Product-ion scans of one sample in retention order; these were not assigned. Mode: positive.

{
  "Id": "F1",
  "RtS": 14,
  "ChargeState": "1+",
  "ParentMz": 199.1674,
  "moz": [128.9506, 158.9610, 146.9611, 135.9452, 88.9687, 55.9351, 153.9556, 107.9506, 176.9705, 113.9637],
  "I": [100, 44, 43, 36, 18, 15, 13, 10, 9, 9]
}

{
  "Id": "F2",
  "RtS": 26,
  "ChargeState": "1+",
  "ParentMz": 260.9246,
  "moz": [237.9079, 236.8773, 208.8831, 231.8991, 84.9601, 219.8973, 241.8830, 218.8674, 213.8883, 226.8934],
  "I": [100, 39, 33, 33, 33, 26, 19, 16, 15, 12]
}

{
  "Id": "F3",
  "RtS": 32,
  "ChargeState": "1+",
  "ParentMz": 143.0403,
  "moz": [113.9638, 72.9376, 56.9429, 90.9480, 131.9742, 84.9601, 97.9690],
  "I": [100, 37, 22, 20, 16, 8, 5]
}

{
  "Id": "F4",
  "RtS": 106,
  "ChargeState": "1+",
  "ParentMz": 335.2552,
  "moz": [335.2554, 84.9600, 275.2338, 149.0231, 292.8781, 293.8637, 322.8847, 123.1169, 236.8974, 225.8876],
  "I": [100, 6, 4, 4, 4, 4, 4, 3, 3, 3]
}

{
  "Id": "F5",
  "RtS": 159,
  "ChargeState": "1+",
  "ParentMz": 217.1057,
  "moz": [194.9434, 217.1047, 176.9717, 176.9326, 155.0701, 173.0807, 193.9471, 192.9482, 111.0441, 128.9507],
  "I": [100, 58, 30, 19, 17, 15, 11, 11, 9, 9]
}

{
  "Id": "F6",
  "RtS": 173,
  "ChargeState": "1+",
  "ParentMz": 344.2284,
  "moz": [89.0600, 133.0858, 327.2003, 309.8548, 298.0695, 326.1015, 177.1118, 321.8558, 328.2035, 300.1225],
  "I": [100, 68, 44, 24, 23, 21, 16, 11, 8, 7]
}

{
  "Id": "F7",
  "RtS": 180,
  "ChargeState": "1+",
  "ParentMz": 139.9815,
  "moz": [116.9660, 139.9819, 80.9455, 74.0969, 98.9559, 117.9661, 115.9702, 56.9655],
  "I": [100, 85, 25, 13, 12, 8, 8, 6]
}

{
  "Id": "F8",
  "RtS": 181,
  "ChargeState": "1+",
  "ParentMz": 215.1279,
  "moz": [215.1287, 213.1132, 172.0965, 192.9483, 95.0859],
  "I": [100, 9, 1, 1, 1]
}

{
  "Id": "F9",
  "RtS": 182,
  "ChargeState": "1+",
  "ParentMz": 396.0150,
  "moz": [316.0248, 314.0453, 302.0455, 313.0375, 269.0479, 213.1131, 214.1207, 270.0551, 317.0277, 196.0166],
  "I": [100, 78, 54, 41, 24, 16, 15, 15, 14, 11]
}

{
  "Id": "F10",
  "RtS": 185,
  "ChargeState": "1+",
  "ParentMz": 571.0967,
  "moz": [301.0725, 293.0133, 302.0753],
  "I": [100, 18, 10]
}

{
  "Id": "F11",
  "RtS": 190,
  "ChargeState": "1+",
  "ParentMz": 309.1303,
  "moz": [309.1303, 282.0757, 238.0859, 271.0314, 156.0111],
  "I": [100, 8, 5, 1, 1]
}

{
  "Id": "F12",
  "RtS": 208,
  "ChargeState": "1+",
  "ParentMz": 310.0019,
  "moz": [310.0016, 237.1076],
  "I": [100, 6]
}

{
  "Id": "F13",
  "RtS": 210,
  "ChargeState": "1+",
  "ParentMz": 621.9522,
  "moz": [106.0528, 140.0162, 285.0652, 184.0743, 108.0446, 156.0110, 267.0091],
  "I": [100, 21, 13, 12, 11, 7, 7]
}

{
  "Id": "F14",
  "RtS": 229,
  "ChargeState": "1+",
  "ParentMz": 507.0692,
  "moz": [352.0639, 507.0679, 156.0113, 353.0658, 108.0446, 206.0799],
  "I": [100, 30, 21, 14, 11, 7]
}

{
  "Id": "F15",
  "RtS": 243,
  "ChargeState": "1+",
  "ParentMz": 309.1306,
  "moz": [309.1304, 59.0498, 117.0911, 58.0659, 57.0342],
  "I": [100, 14, 3, 1, 1]
}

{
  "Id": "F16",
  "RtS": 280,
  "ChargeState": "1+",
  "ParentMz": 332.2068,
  "moz": [285.0947, 135.0028, 303.1050, 286.0966, 308.8999, 70.8770, 113.0599, 264.9598, 132.9873, 284.0912],
  "I": [100, 48, 35, 15, 14, 7, 5, 5, 5, 4]
}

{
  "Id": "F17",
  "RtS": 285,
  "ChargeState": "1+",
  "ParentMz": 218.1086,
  "moz": [218.1083, 203.0852, 204.0887, 202.0772, 176.9717],
  "I": [100, 22, 4, 2, 1]
}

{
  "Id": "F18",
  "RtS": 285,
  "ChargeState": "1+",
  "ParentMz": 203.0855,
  "moz": [203.0851, 186.0498, 125.0056],
  "I": [100, 1, 1]
}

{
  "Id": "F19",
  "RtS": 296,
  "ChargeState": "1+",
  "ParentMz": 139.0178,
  "moz": [74.0969, 116.9719, 56.9655, 114.0890, 128.9508, 116.9658, 98.9615],
  "I": [100, 34, 10, 7, 7, 6, 6]
}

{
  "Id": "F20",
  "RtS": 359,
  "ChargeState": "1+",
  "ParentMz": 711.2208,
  "moz": [398.0903, 399.0936, 416.1009, 316.0850, 370.0592, 439.1168],
  "I": [100, 15, 12, 9, 7, 5]
}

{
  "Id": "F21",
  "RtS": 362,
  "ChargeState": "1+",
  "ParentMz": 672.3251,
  "moz": [268.0963, 314.1381, 286.1070, 184.0732, 269.0998, 315.1408],
  "I": [100, 45, 28, 16, 12, 6]
}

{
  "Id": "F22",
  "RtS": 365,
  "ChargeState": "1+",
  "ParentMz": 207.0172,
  "moz": [115.9642, 84.9601, 143.9966, 125.9862, 73.0653, 133.9745, 156.9902, 165.9911, 153.9589, 155.9746],
  "I": [100, 67, 27, 26, 22, 20, 16, 15, 13, 12]
}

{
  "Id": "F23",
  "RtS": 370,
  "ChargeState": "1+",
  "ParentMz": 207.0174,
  "moz": [115.9642, 84.9601, 143.9967, 125.9863, 73.0653, 156.9903, 133.9746, 165.9911, 153.9591, 184.0019],
  "I": [100, 64, 24, 22, 21, 18, 17, 15, 12, 12]
}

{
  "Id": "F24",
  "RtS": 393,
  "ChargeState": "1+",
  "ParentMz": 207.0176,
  "moz": [115.9642, 84.9601, 156.9904, 133.9746, 143.9967, 165.9910, 125.9862, 73.0653, 184.0017, 153.9589],
  "I": [100, 41, 20, 17, 15, 14, 13, 12, 12, 9]
}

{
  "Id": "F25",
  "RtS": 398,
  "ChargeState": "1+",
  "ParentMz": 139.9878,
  "moz": [116.9720, 139.9878, 98.9616, 74.0969, 57.9355],
  "I": [100, 26, 17, 16, 12]
}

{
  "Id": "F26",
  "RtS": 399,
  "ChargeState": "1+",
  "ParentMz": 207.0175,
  "moz": [115.9641, 84.9601, 156.9903, 133.9745, 165.9909, 143.9966, 73.0653, 184.0016, 125.9861, 207.0175],
  "I": [100, 36, 21, 17, 14, 14, 13, 12, 12, 9]
}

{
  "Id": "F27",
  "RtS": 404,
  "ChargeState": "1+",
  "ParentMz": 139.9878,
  "moz": [116.9720, 139.9878, 98.9616, 74.0970, 57.9355],
  "I": [100, 28, 17, 13, 11]
}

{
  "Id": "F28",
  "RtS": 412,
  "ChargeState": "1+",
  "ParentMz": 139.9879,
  "moz": [116.9720, 139.9878, 98.9616, 74.0969, 57.9355],
  "I": [100, 25, 18, 12, 12]
}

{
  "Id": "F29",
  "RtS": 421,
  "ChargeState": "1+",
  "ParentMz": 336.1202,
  "moz": [336.1203, 308.0895, 127.0365, 95.0860, 81.0703, 270.8684, 109.1012, 272.8646, 69.0704, 230.8734],
  "I": [100, 2, 2, 2, 2, 2, 1, 1, 1, 1]
}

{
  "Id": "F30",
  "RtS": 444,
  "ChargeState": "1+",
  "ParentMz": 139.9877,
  "moz": [116.9720, 139.9878, 98.9616, 57.9355, 74.0969],
  "I": [100, 28, 16, 11, 10]
}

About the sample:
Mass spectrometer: Q Exactive
Preparation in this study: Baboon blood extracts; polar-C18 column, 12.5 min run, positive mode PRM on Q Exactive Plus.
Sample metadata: run type: standard; method: polar-C18, positive PRM, Q Exactive Plus
Project: Massive UTEP BB Pos PRM 04192019
